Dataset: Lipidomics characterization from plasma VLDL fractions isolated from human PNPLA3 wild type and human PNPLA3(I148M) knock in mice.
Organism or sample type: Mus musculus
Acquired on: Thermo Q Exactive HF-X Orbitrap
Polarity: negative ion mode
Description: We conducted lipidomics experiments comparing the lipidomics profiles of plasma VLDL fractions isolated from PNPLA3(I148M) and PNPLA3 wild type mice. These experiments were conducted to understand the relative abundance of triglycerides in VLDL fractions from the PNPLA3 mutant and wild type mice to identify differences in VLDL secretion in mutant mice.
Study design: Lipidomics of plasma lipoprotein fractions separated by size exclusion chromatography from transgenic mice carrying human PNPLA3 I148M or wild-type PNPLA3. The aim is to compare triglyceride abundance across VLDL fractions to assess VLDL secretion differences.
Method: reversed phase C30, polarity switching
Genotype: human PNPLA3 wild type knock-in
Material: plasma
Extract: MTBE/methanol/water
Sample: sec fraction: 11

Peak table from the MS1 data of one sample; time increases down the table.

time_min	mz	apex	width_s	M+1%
20.12	467.948	8.4e4	32	-
20.12	586.837	7.1e4	6	-
20.12	472.936	6.9e4	12	-
20.14	375.164	8.3e4	14	-
20.14	514.894	6.6e4	22	-
20.15	385.135	7.0e4	14	-
20.15	679.662	6.4e4	24	-
20.17	552.545	1.1e5	30	-
20.17	525.471	9.1e4	8	-
20.17	596.572	8.7e4	35	-
20.17	331.113	5.2e4	7	-
20.18	245.989	1.1e5	10	-
20.18	300.976	9.6e4	35	-
20.18	201.113	6.9e4	9	-
20.19	743.596	9.5e4	6	-
20.19	258.121	5.9e4	11	-
20.19	229.108	5.4e4	6	-
20.21	362.941	9.1e4	11	-
20.21	427.157	7.7e4	15	-
20.21	400.109	7.6e4	12	-
20.21	553.502	7.3e4	10	-
20.21	457.167	6.6e4	6	-
20.21	624.860	5.2e4	7	-
20.22	273.121	1.1e5	21	-
20.22	253.089	7.8e4	15	-
20.22	244.107	7.0e4	7	-
20.22	339.201	6.7e4	9	-
20.25	482.466	7.0e4	8	-
20.25	246.978	6.8e4	9	-
20.25	367.907	6.6e4	6	-
20.27	595.568	1.6e5	107	-
20.27	514.922	8.1e4	6	-
20.27	208.049	6.4e4	11	-
20.28	212.979	2.1e5	118	-
20.28	542.855	7.0e4	5	-
20.28	255.110	7.0e4	11	-
20.28	264.095	6.9e4	12	-
20.28	229.108	5.7e4	5	-
20.28	552.943	5.4e4	7	-
20.30	325.185	1.3e5	43	-
20.30	317.966	1.0e5	34	-
20.30	758.942	5.3e4	6	-
20.31	566.561	9.4e4	52	-
20.34	248.937	1.5e5	5	-
20.34	536.929	1.2e5	75	-
20.34	249.214	1.1e5	16	-
20.34	608.847	8.6e4	25	-
20.34	276.104	8.6e4	10	-
20.34	598.549	7.8e4	5	-
20.34	534.931	6.6e4	16	-
20.35	538.529	1.1e5	38	-
20.35	249.117	8.5e4	23	-
20.35	203.021	7.8e4	11	-
20.35	427.156	7.1e4	5	-
20.35	490.859	6.9e4	17	-
20.35	468.451	6.6e4	5	-
20.35	239.129	6.0e4	4	-
20.37	471.944	7.2e4	8	-
20.38	248.945	2.1e5	9	-
20.38	229.938	7.9e4	7	-
20.38	585.534	7.4e4	12	-
20.40	249.023	1.1e5	24	-
20.40	246.121	6.8e4	22	-
20.41	304.127	9.4e4	9	-
20.41	266.910	9.3e4	15	-
20.41	457.167	6.0e4	14	-
20.43	285.909	6.6e4	12	-
20.44	852.965	1.2e5	24	-
20.44	492.856	9.7e4	18	-
20.44	522.911	6.8e4	22	-
20.44	472.913	6.1e4	8	-
20.44	482.466	6.0e4	8	-
20.44	529.473	5.5e4	8	-
20.46	248.730	1.7e5	5	-
20.46	995.880	9.4e4	6	-
20.46	362.941	9.1e4	5	-
20.46	375.164	9.1e4	8	-
20.46	751.718	8.6e4	18	-
20.46	258.122	7.6e4	7	-
20.46	702.588	6.5e4	10	-
20.47	442.895	1.1e5	13	-
20.47	285.968	9.0e4	15	-
20.47	245.989	8.9e4	10	-
20.47	489.930	8.1e4	7	-
20.47	262.990	8.0e4	33	-
20.49	542.855	9.5e4	12	-
20.49	426.951	8.3e4	8	-
20.49	485.162	8.0e4	11	-
20.49	506.872	6.7e4	10	-
20.49	229.916	6.0e4	9	-
20.50	224.995	1.3e5	21	-
20.50	264.934	1.1e5	10	-
20.50	384.084	8.1e4	22	-
20.50	212.988	7.7e4	13	-
20.51	467.948	8.5e4	26	-
20.51	346.997	6.6e4	17	-
20.53	230.041	1.0e5	82	-
20.53	208.073	7.6e4	7	-
20.53	246.978	7.5e4	13	-
20.54	384.949	1.3e5	26	-
